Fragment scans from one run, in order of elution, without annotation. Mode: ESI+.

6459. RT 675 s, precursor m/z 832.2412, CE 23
Peak m/z  Rel. Int.
===================
720.4083  6
664.7814  5
503.1075  10
429.0902  20
415.0369  11
359.0285  16
355.0698  100
350.8913  5
299.0615  37
292.6877  5
281.0511  11
239.0948  17
225.0435  10
221.0845  11
191.9856  6
151.1184  5

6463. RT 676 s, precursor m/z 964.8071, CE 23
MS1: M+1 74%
Peak m/z  Rel. Int.
===================
102.1277  100

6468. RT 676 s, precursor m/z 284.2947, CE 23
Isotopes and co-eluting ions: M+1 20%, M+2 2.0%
Peak m/z  Rel. Int.
===================
284.2946  100

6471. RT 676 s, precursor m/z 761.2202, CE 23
Peak m/z  Rel. Int.
===================
515.9641  3
506.1056  5
504.1066  4
431.0868  5
407.3258  3
356.0704  3
301.0610  6
300.0617  8
299.0613  5
281.0519  6
247.8395  3
195.8462  4
185.0774  4
184.0733  100
157.9259  3
154.1823  3
83.9983   3

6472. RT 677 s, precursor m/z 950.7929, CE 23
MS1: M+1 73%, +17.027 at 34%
Peak m/z  Rel. Int.
===================
480.7937  100
371.4792  85
235.8021  67
142.3020  96
134.6194  79
123.3335  83

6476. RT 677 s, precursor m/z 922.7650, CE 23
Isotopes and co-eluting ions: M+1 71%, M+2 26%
Peak m/z  Rel. Int.
===================
642.5817  100
640.5649  51
590.5091  40
369.2322  36
297.6926  36
282.2369  38
233.1698  32
160.0486  36

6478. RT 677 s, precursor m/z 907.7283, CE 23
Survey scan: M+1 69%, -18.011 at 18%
Peak m/z  Rel. Int.
===================
732.3521  67
607.8377  70
512.5203  70
355.0697  100
276.1138  60
243.2072  69
196.1193  57
176.9053  63
166.0394  60
107.9669  86

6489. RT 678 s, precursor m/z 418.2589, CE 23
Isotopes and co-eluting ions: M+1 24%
Peak m/z  Rel. Int.
===================
301.2275  100
207.0115  80
200.2376  84
179.0383  92
173.1323  92
141.8383  86

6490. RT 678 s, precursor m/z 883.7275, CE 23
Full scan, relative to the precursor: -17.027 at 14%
Peak m/z  Rel. Int.
===================
758.8874  50
701.3013  52
486.4869  46
447.7194  45
415.2134  40
276.2686  47
202.9455  41
198.0828  50
197.0811  100
174.1552  48

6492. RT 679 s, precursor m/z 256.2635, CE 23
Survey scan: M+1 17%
Peak m/z  Rel. Int.
===================
256.2632  100

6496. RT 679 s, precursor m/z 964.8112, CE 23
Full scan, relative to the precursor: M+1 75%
Peak m/z  Rel. Int.
===================
796.6005  6
780.0851  7
776.9338  7
670.0367  6
394.7579  7
158.9948  7
109.0467  6
103.1312  17
102.1276  100

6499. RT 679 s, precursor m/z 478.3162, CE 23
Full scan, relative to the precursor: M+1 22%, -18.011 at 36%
Peak m/z  Rel. Int.
===================
442.3003  95
270.8830  100
232.0007  80
187.8015  91
165.8598  79
138.0247  83
97.9896   83
75.0372   96
66.0168   81

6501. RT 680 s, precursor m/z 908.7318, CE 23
Peak m/z  Rel. Int.
===================
852.6884  72
718.7155  61
591.4636  67
551.2858  60
356.0697  74
259.1819  62
259.1026  65
217.1430  55
202.0657  100
168.9570  55

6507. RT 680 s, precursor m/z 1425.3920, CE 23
Peak m/z  Rel. Int.
===================
827.7667  15
431.0871  14
430.0896  23
429.0891  70
415.0368  32
359.0291  43
357.0684  19
356.0702  53
355.0704  100
341.0196  15
300.0629  22
299.0616  70
295.1027  19
281.0518  43
239.0945  53
225.0435  32
221.0840  75
149.0445  26

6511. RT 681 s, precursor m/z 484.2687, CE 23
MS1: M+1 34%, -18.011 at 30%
Peak m/z  Rel. Int.
===================
484.2748  100
467.3574  14
406.8025  7
399.1765  20
394.3594  9
327.2028  11
204.8615  7
172.8737  6
99.9070   7
90.9613   7
89.0598   10

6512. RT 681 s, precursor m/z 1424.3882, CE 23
Peak m/z  Rel. Int.
===================
1122.2689 9
1112.9928 9
818.3621  11
503.1053  11
429.0879  44
415.0383  24
359.0288  31
355.0699  100
341.0157  12
299.0618  39
295.1039  13
281.0516  29
239.0956  26
225.0429  17
221.0845  35
165.9854  7
164.9426  8
149.0450  14

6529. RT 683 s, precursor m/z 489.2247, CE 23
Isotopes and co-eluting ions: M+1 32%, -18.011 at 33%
Peak m/z  Rel. Int.
===================
489.2251  100
463.1826  2
433.2517  2
377.1883  2
373.0964  1
337.7644  1
250.1776  1
61.0161   1
55.0270   1

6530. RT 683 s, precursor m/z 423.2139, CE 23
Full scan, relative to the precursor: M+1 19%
Peak m/z  Rel. Int.
===================
423.2137  100
200.0591  2
130.8689  2
89.0598   2
56.0136   2

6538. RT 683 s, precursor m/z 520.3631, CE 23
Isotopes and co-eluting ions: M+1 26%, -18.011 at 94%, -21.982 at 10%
Peak m/z  Rel. Int.
===================
492.3280  89
391.6641  96
262.8966  88
199.1531  100
153.0815  87
85.0033   86

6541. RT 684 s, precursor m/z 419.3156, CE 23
Peak m/z  Rel. Int.
===================
363.1725  100
328.2369  57
209.1054  54
179.9754  54
155.9303  58
144.9681  58
75.0284   58
72.9321   71
57.9859   54

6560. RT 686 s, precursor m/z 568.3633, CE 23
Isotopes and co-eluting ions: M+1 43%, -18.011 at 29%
Peak m/z  Rel. Int.
===================
547.8864  68
483.2714  100
444.4227  69
204.9261  57
88.9213   65

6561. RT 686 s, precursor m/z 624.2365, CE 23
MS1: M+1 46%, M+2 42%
Peak m/z  Rel. Int.
===================
568.0126  92
563.0812  100
330.2086  94
261.9132  91
248.0122  97
164.8549  81
142.8343  91
133.8761  89

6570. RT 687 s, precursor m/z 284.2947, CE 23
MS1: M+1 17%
Peak m/z  Rel. Int.
===================
284.2944  100

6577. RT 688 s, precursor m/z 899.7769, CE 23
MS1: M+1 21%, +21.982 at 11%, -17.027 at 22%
Peak m/z  Rel. Int.
===================
801.4167  10
617.5676  16
603.5260  20
602.5146  100
601.5096  98
600.5065  58
599.5021  26
584.5544  11
580.5366  13
579.5343  13
552.5070  33
551.5016  14
524.4271  10
468.3757  11
453.3597  17
424.3459  11
286.1024  9
126.0603  9

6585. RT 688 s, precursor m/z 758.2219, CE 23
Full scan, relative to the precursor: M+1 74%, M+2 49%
Peak m/z  Rel. Int.
===================
758.2236  8
680.2006  4
503.1072  53
429.0885  61
415.0364  47
369.1222  4
359.0288  35
355.0691  39
341.0179  11
299.0616  100
295.1037  7
281.0509  37
239.0938  17
225.0428  9
221.0842  19
184.0730  25
167.0557  4
149.0449  9

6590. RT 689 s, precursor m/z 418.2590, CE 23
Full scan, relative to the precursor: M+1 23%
Peak m/z  Rel. Int.
===================
329.9355  91
243.0579  92
150.9436  94
106.1119  91
62.9690   100

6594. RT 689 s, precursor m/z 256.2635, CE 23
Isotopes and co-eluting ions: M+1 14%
Peak m/z  Rel. Int.
===================
256.2632  100
256.1857  1

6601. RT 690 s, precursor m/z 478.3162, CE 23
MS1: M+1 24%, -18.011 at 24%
Peak m/z  Rel. Int.
===================
288.1087  83
158.5832  98
135.2957  90
124.2956  86
120.6603  100
81.4784   85
58.6462   87
53.8986   91

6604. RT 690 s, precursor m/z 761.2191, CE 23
Peak m/z  Rel. Int.
===================
534.7498  4
506.1060  10
505.1044  7
431.0881  8
430.0903  8
417.0373  4
357.0694  4
355.0699  5
347.9407  4
301.0604  9
300.0627  10
299.0618  13
282.0523  4
281.0520  6
243.1431  4
185.0774  6
184.0733  100
152.9715  4

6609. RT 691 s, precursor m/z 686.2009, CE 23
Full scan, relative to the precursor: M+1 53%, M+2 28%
Peak m/z  Rel. Int.
===================
686.2044  14
587.5034  9
431.0869  100
430.0893  40
429.0881  45
362.8833  6
361.0261  26
360.0305  12
359.0291  22
357.0678  25
356.0723  17
355.0703  30
341.0182  8
312.1032  6
299.0623  7
239.0948  17
221.0842  10
73.0469   8

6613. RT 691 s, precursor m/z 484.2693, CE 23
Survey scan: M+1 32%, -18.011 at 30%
Peak m/z  Rel. Int.
===================
484.2749  100
467.3578  18
399.1768  26
327.2018  11
235.2890  9
202.0654  14
184.8011  8
182.2079  8
141.8412  8
133.0859  9
89.0596   11
69.8999   8
60.9307   8
55.9590   8

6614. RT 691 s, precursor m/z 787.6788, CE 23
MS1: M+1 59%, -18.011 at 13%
Peak m/z  Rel. Int.
===================
787.6780  100
559.4694  3
545.4511  1
545.1885  1
542.5212  1
531.4402  1
517.4212  2
510.5806  1
500.4716  2
360.3324  1
199.8384  1
184.0734  8
163.9501  1
163.8849  1
144.1352  1

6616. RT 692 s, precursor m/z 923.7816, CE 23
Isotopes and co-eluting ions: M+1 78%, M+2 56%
Peak m/z  Rel. Int.
===================
718.9161  16
709.9412  16
644.5978  51
642.5814  100
634.7380  14
577.5187  41
448.4708  14
439.3773  17
362.4474  15
357.9709  13
341.3108  13
314.2416  14
175.2100  16
129.1304  16

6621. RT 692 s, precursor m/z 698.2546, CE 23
Peak m/z  Rel. Int.
===================
537.4866  55
509.4558  86
481.4258  29
425.3600  18
423.6530  20
397.3313  34
369.1226  70
295.1028  52
239.0938  23
221.0844  23
172.9325  18
102.1277  100

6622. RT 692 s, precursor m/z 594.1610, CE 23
Peak m/z  Rel. Int.
===================
472.6741  85
466.1681  80
450.6945  74
323.3468  82
267.2488  77
257.0996  100
192.1423  79

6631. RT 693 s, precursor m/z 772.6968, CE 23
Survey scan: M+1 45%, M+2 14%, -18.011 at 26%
Peak m/z  Rel. Int.
===================
554.7807  14
438.4107  12
388.9720  12
295.1045  14
265.7909  12
184.0732  100
156.9134  11
115.0710  10
102.1277  21

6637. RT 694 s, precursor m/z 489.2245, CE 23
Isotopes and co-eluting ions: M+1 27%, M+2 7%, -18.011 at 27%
Peak m/z  Rel. Int.
===================
489.2254  100
433.2517  3
377.1903  2
105.9498  1

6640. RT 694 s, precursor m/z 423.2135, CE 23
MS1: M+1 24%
Peak m/z  Rel. Int.
===================
423.2142  100
202.0656  2
133.0859  2
111.9255  1
89.0597   3
70.9404   1

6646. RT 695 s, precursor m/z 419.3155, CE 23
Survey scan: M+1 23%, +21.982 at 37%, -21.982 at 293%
Peak m/z  Rel. Int.
===================
318.7587  78
193.9493  75
146.9305  74
122.9129  100
89.0416   79

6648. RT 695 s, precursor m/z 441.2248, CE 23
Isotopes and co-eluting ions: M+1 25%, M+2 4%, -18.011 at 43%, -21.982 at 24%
Peak m/z  Rel. Int.
===================
441.2245  100
337.7318  1
201.0852  1
188.1929  1
162.0341  1
132.0254  1
115.8689  1

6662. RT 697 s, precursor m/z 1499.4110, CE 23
Peak m/z  Rel. Int.
===================
503.1064  20
430.0893  20
429.0888  47
415.0375  14
359.0282  25
357.0677  13
356.0710  33
355.0704  100
353.9212  10
341.0178  21
299.0620  55
295.1024  20
281.0526  16
240.9614  10
240.0972  12
239.0953  49
225.0436  27
221.0842  54

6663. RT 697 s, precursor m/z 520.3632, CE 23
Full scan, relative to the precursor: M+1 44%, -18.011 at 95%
Peak m/z  Rel. Int.
===================
437.1284  91
433.7630  84
329.8302  100
232.2725  91
196.9080  81
105.8948  84
60.9325   92

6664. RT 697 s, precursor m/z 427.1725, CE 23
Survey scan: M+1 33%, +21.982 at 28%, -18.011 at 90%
Peak m/z  Rel. Int.
===================
427.1721  100
397.3347  3
319.1722  3
106.1052  3

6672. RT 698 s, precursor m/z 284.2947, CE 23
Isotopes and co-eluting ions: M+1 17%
Peak m/z  Rel. Int.
===================
284.2945  100

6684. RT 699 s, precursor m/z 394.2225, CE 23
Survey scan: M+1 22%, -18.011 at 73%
Peak m/z  Rel. Int.
===================
142.7277  89
131.8891  100
121.7619  92
115.5113  98
108.1575  93
89.2252   97

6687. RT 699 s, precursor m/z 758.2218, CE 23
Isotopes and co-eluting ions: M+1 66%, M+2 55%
Peak m/z  Rel. Int.
===================
758.2167  5
503.1070  66
429.1241  5
429.0884  81
415.0359  46
369.1242  6
359.0285  44
355.0699  47
341.0187  12
299.0617  100
295.1039  7
281.0512  40
239.0950  22
225.0431  9
221.0843  18
184.0733  23
167.0556  4
149.0452  16

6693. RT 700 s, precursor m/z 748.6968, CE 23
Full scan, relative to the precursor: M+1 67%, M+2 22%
Peak m/z  Rel. Int.
===================
642.5381  21
440.2775  23
385.2746  100
224.1909  24
207.9460  20
184.0737  51
158.9640  25

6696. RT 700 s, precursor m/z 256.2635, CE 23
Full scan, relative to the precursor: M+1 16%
Peak m/z  Rel. Int.
===================
256.2633  100
256.1856  1

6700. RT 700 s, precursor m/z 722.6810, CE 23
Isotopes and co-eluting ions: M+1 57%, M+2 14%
Peak m/z  Rel. Int.
===================
663.4563  88
607.3940  87
541.1456  80
495.4294  100
493.7619  80
466.3572  75
274.7691  79
133.9689  95
116.0219  78

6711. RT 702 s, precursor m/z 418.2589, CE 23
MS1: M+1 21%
Peak m/z  Rel. Int.
===================
353.3279  69
308.7177  72
295.0131  73
206.9010  100
178.0267  81
174.9267  85
134.9048  77
90.0044   80
89.1199   73
67.9137   67
64.9532   94

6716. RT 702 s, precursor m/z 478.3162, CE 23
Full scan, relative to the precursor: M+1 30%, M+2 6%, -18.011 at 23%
Peak m/z  Rel. Int.
===================
291.1746  100
215.4581  92
189.6019  94
141.6436  100
117.3690  86
115.0003  96
64.5025   98

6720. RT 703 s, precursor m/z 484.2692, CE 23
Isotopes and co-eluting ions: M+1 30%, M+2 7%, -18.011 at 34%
Peak m/z  Rel. Int.
===================
484.2748  100
467.3596  12
418.1553  7
399.1779  19
186.2333  7
177.1125  8
133.0853  8
89.0599   11
78.0963   8
52.8938   6
51.9514   7

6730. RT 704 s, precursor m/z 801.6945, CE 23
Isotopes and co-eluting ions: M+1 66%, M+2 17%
Peak m/z  Rel. Int.
===================
801.6942  100
765.4861  1
573.4851  3
556.5344  1
556.2707  1
551.5024  1
545.4536  4
528.5016  1
523.4700  1
514.4855  1
416.6916  1
184.0736  2
132.9166  1
100.8703  1
88.9745   1

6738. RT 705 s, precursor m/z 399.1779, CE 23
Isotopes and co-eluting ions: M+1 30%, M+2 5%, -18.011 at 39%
Peak m/z  Rel. Int.
===================
399.1776  100
381.3560  1
380.3519  1
134.1175  2
116.1069  1

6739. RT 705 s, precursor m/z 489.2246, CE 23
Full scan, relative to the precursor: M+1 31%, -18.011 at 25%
Peak m/z  Rel. Int.
===================
489.2253  100
433.2487  3
418.9968  2
377.1874  3
343.1397  1
233.9353  1
149.8972  2
97.9209   1
93.0405   1
60.9190   1
51.9985   1

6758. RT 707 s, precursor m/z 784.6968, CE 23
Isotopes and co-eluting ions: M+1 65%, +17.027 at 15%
Peak m/z  Rel. Int.
===================
317.7216  29
222.8392  22
192.0318  26
184.0738  65
178.9696  26
161.9603  33
88.1123   100
86.0614   26

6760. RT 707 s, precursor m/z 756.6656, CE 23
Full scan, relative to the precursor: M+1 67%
Peak m/z  Rel. Int.
===================
401.4232  97
373.9356  87
372.8608  90
303.8354  88
237.2867  81
105.9137  100

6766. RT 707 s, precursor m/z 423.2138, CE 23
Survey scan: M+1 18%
Peak m/z  Rel. Int.
===================
423.2140  100
218.8429  2
214.1473  2
210.8806  2
173.9299  1
133.0858  2
89.0597   2
72.0811   2

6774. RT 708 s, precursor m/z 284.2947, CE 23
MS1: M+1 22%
Peak m/z  Rel. Int.
===================
284.2946  100

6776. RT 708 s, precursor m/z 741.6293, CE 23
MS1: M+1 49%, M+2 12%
Peak m/z  Rel. Int.
===================
429.8996  88
281.6208  96
203.9141  83
156.1961  100
92.6371   95
89.8426   87
87.2918   83

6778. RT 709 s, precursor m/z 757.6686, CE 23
Peak m/z  Rel. Int.
===================
503.1077  63
475.9461  4
429.0888  58
415.0366  36
359.0287  32
355.0701  47
341.0181  10
299.0617  100
295.1039  10
281.0511  37
239.0956  17
221.0849  13
184.0730  6
167.0558  7
149.0451  8

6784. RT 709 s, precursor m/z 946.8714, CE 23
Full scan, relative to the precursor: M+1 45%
Peak m/z  Rel. Int.
===================
878.7349  8
817.3405  6
602.0501  7
601.5179  15
536.8996  6
528.8048  6
402.3962  6
258.0600  5
103.1312  21
102.1277  100

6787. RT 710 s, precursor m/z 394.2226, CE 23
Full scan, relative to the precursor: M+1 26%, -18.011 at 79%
Peak m/z  Rel. Int.
===================
389.6348  73
188.4993  100
117.6312  73
115.5007  74
91.2150   76
87.6532   72
86.7708   69
66.1801   70
63.2833   79
61.4554   90
55.0488   85
50.1774   87

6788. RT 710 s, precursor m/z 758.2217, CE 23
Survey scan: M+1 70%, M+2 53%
Peak m/z  Rel. Int.
===================
758.2225  5
504.1040  3
503.1069  51
429.0883  57
415.0371  29
369.1204  4
359.0289  35
355.0702  34
341.0180  11
299.0617  100
295.1031  7
281.0507  35
239.0952  15
225.0430  8
221.0850  11
184.0736  18
167.0556  7
149.0448  15

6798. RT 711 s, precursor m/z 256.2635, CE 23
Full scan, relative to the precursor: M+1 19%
Peak m/z  Rel. Int.
===================
256.2633  100
256.1867  1

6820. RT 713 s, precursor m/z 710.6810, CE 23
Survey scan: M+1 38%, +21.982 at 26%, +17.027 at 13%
Peak m/z  Rel. Int.
===================
592.0703  95
585.0634  96
269.0699  86
225.2256  100
151.0960  94

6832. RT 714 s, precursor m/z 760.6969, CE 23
Peak m/z  Rel. Int.
===================
505.1051  21
504.1085  12
431.0878  16
430.0907  11
429.0889  13
417.0349  13
415.0368  7
361.0270  9
359.0288  7
355.0704  11
301.0597  16
300.0636  9
299.0617  25
283.0493  8
281.0520  12
239.0953  13
184.0733  100
149.0447  7

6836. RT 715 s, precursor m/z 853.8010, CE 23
Peak m/z  Rel. Int.
===================
608.5660  19
599.5003  29
597.4854  36
585.4861  17
582.5505  68
580.5344  50
571.4689  42
568.5343  100
566.5191  46
554.5186  71

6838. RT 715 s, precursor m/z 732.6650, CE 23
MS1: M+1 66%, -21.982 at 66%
Peak m/z  Rel. Int.
===================
662.5182  14
480.5224  13
400.7991  13
363.3076  12
191.8340  13
187.1698  14
184.0733  100
144.0275  12
106.9824  15
79.9021   14
78.0593   12

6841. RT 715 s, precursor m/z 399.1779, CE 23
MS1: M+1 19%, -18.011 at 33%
Peak m/z  Rel. Int.
===================
399.1776  100
381.3542  1
134.1174  1
116.1066  1

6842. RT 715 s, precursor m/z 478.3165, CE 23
Peak m/z  Rel. Int.
===================
390.2570  93
385.1985  100
233.2852  84
155.9468  85
139.9943  90
52.9181   79

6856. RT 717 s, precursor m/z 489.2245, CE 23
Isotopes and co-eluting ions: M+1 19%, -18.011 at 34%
Peak m/z  Rel. Int.
===================
489.2254  100
433.2513  4
418.9944  2
377.1886  3
256.1769  1
104.0364  1

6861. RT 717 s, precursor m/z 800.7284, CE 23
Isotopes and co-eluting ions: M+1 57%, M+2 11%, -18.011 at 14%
Peak m/z  Rel. Int.
===================
796.5481  15
674.2615  16
671.0515  16
420.0949  13
263.8708  13
209.2364  14
184.0738  28
109.0092  13
102.1276  100

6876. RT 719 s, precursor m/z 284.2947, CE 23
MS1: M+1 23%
Peak m/z  Rel. Int.
===================
284.2946  100

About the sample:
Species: Homo sapiens
Instrument: Thermo Orbitrap Exploris 240
Preparation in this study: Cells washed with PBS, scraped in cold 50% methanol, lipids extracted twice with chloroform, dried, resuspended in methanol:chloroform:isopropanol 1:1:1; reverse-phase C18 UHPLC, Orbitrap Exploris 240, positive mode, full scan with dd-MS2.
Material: cultured fibroblast cells
Time: 48 hours post infection
Treatment: HCMV infection (TB40/E-GFP)
Strain: HFF-hTERT fibroblasts
Project: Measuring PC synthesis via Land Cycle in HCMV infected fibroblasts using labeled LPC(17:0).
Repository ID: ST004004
